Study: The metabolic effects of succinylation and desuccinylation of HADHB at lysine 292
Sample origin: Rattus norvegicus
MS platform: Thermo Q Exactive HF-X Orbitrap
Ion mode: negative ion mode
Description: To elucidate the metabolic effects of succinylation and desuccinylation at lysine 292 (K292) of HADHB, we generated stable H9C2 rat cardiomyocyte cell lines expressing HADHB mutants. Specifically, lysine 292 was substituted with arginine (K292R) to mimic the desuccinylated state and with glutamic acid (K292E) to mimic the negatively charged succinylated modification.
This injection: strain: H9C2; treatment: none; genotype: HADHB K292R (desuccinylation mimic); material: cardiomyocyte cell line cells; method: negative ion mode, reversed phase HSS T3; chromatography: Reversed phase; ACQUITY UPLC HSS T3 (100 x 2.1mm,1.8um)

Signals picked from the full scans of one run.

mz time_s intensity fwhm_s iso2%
455.0143 39 2.9e6 3 -
76.2547 39 2.5e6 4 -
96.7552 39 2.1e6 4 -
209.0039 39 1.7e6 4 -
619.0209 39 1.5e6 3 -
140.5778 39 1.3e6 3 -
127.9956 40 2.7e6 4 -
76.2574 40 1.6e6 4 -
154.0614 41 1.7e6 20 -
352.8480 43 3.3e6 3 -
394.7978 43 1.9e6 13 -
426.7104 44 5.4e6 13 -
397.7306 44 5.2e6 13 -
380.7393 44 3.8e6 3 -
406.7316 44 3.1e6 8 -
318.8866 44 2.7e6 3 -
366.7571 44 2.4e6 8 -
310.7970 44 2.2e6 6 -
438.7207 44 2.0e6 13 -
600.5988 44 5.3e6 3 -
515.6458 44 5.2e6 4 -
368.7532 44 5.1e6 6 -
400.6906 44 5.1e6 6 -
156.8770 44 5.0e6 6 -
406.7627 44 4.6e6 4 -
514.6451 44 4.6e6 4 -
660.5430 44 4.4e6 3 -
488.6621 44 4.3e6 4 -
340.7357 44 4.2e6 5 -
274.7923 44 4.1e6 6 -
573.6032 44 3.7e6 11 -
456.6861 44 3.5e6 4 -
494.6519 44 3.4e6 5 -
551.6111 44 3.3e6 4 -
798.4211 44 3.1e6 4 -
575.5994 44 2.8e6 4 -
378.7416 44 2.5e6 12 -
455.6875 44 2.5e6 12 -
425.7102 44 2.4e6 9 -
400.7222 44 2.4e6 8 -
580.5530 44 2.2e6 6 -
520.6431 44 2.1e6 6 -
471.6929 44 1.9e6 6 -
176.0088 45 5.3e6 4 -
427.7061 45 5.3e6 5 -
518.6023 45 5.0e6 4 -
166.8596 45 4.8e6 5 -
288.7686 45 4.8e6 4 -
228.8122 45 4.7e6 5 -
796.4189 45 4.3e6 4 -
353.0086 45 4.2e6 4 -
513.6488 45 3.7e6 11 -
168.8569 45 3.7e6 6 -
542.6333 45 3.6e6 7 -
428.7045 45 3.6e6 7 -
346.7283 45 3.2e6 4 -
516.6048 45 2.8e6 6 -
412.9628 45 2.7e6 6 -
581.5906 45 2.7e6 5 -
369.7476 45 2.7e6 13 -
410.9663 45 2.6e6 4 -
283.9441 45 2.4e6 7 -
778.4591 45 2.3e6 7 -
470.9235 45 2.1e6 6 -
367.7525 45 2.1e6 7 -
790.4286 45 1.8e6 4 -
339.7691 45 1.7e6 5 -
794.4177 46 4.8e6 4 -
404.7330 46 4.7e6 6 -
620.5443 46 4.6e6 5 -
458.6525 46 4.6e6 5 -
618.5494 46 4.6e6 5 -
792.4221 46 4.4e6 4 -
556.5954 46 4.3e6 4 -
238.0943 46 4.1e6 4 -
543.6257 46 3.8e6 8 -
332.7495 46 3.7e6 6 -
502.6809 46 3.4e6 10 -
286.8189 46 3.4e6 7 -
288.8161 46 3.2e6 5 -
498.6757 46 3.1e6 13 -
206.0012 46 3.0e6 6 -
546.6244 46 3.0e6 7 -
810.3974 46 2.9e6 4 -
566.5819 46 2.9e6 6 -
355.0039 46 2.9e6 4 -
574.5630 46 2.8e6 5 -
404.6842 46 2.8e6 5 -
297.8818 46 2.7e6 6 -
348.7712 46 2.6e6 4 -
119.9458 46 2.5e6 3 -
357.8386 46 2.4e6 4 -
398.6964 46 2.4e6 5 -
566.6254 46 2.3e6 13 -
601.5831 46 2.3e6 12 -
762.4922 46 2.3e6 8 -
441.7155 46 2.3e6 8 -
396.7312 46 2.2e6 13 -
227.9826 46 2.2e6 10 -
168.0272 46 2.2e6 4 -
239.9241 46 2.1e6 6 -
462.6912 46 1.9e6 12 -
156.9313 46 1.9e6 11 -
611.5660 46 1.8e6 10 -
429.7029 46 1.7e6 3 -
405.7172 46 1.6e6 12 -
448.7148 46 5.4e6 12 -
448.6688 46 5.3e6 5 -
102.0550 46 5.1e6 5 -
506.6234 46 4.8e6 6 -
130.0611 46 4.8e6 2 -
216.8806 46 4.7e6 8 -
508.6679 46 4.5e6 12 -
450.7581 46 4.4e6 16 -
225.9855 46 4.3e6 16 -
346.7736 46 4.3e6 7 -
420.1085 46 4.1e6 3 -
462.6435 46 4.1e6 5 -
444.7216 46 4.0e6 5 -
390.7086 46 3.5e6 5 -
399.7261 46 3.4e6 10 -
498.6398 46 3.4e6 7 -
402.7364 46 3.3e6 4 -
646.5682 46 3.2e6 11 -
334.7950 46 3.1e6 7 -
487.6616 46 3.0e6 12 -
344.7776 46 3.0e6 7 -
508.7171 46 2.8e6 14 -
603.5839 46 2.6e6 7 -
440.7171 46 2.6e6 9 -
562.6357 46 2.6e6 10 -
370.7495 46 2.5e6 9 -
456.6539 46 2.3e6 6 -
452.7568 46 2.1e6 15 -
472.6566 46 1.8e6 3 -
355.8416 46 1.6e6 7 -
285.9412 46 1.5e6 6 -
611.1450 47 4.6e6 4 -
114.0264 47 4.5e6 2 -
274.9855 47 4.1e6 3 -
448.7603 47 3.4e6 17 -
115.0025 47 3.4e6 4 -
564.6324 47 3.2e6 10 -
530.7023 47 3.1e6 10 -
464.6887 47 2.3e6 7 -
450.7110 47 2.2e6 13 -
164.0112 47 2.0e6 3 -
557.6333 47 1.9e6 9 -
189.9883 47 1.8e6 7 -
388.0130 48 3.2e6 3 -
112.9363 48 2.5e6 5 -
180.0659 48 2.5e6 3 -
571.6027 48 1.7e6 8 -
151.0616 49 5.4e6 4 -
96.9865 49 4.8e6 16 -
226.0047 49 2.9e6 4 -
116.0342 49 1.6e6 7 -
398.7527 49 1.4e6 7 -
101.0232 49 4.8e6 11 -
294.8883 49 3.0e6 5 -
374.8490 49 2.6e6 5 -
260.9762 49 2.1e6 4 -
296.8877 49 1.9e6 6 -
318.8674 49 1.9e6 5 -
318.8862 49 1.9e6 4 -
338.9364 49 1.7e6 4 -
566.6760 49 1.7e6 7 -
488.7659 49 1.5e6 4 -
354.8011 49 1.4e6 6 -
308.8001 49 1.3e6 6 -
198.9748 50 4.4e6 6 -
171.0270 50 3.8e6 4 -
372.8507 50 3.8e6 5 -
530.6518 50 3.7e6 9 -
258.9309 50 3.4e6 6 -
258.9134 50 3.4e6 5 -
466.7233 50 3.3e6 6 -
316.8716 50 2.8e6 4 -
432.8063 50 2.7e6 6 -
223.0189 50 2.6e6 4 -
588.6558 50 2.5e6 5 -
374.8273 50 2.4e6 4 -
702.5363 50 2.2e6 12 -
490.7624 50 2.2e6 5 -
296.8383 50 2.1e6 6 -
430.8095 50 2.0e6 5 -
306.8218 50 2.0e6 5 -
112.0505 50 1.7e6 10 -
622.5910 50 1.7e6 10 -
105.0180 50 1.7e6 20 -
200.9721 50 1.5e6 4 -
157.0860 50 1.3e6 8 -
130.0500 50 1.2e6 16 -
558.6313 50 1.0e6 5 -
642.5802 51 3.2e6 7 -
238.9283 51 3.0e6 7 -
204.9404 51 2.4e6 5 -
818.4566 51 2.3e6 4 -
308.8182 51 2.3e6 7 -
264.8964 51 1.9e6 5 -
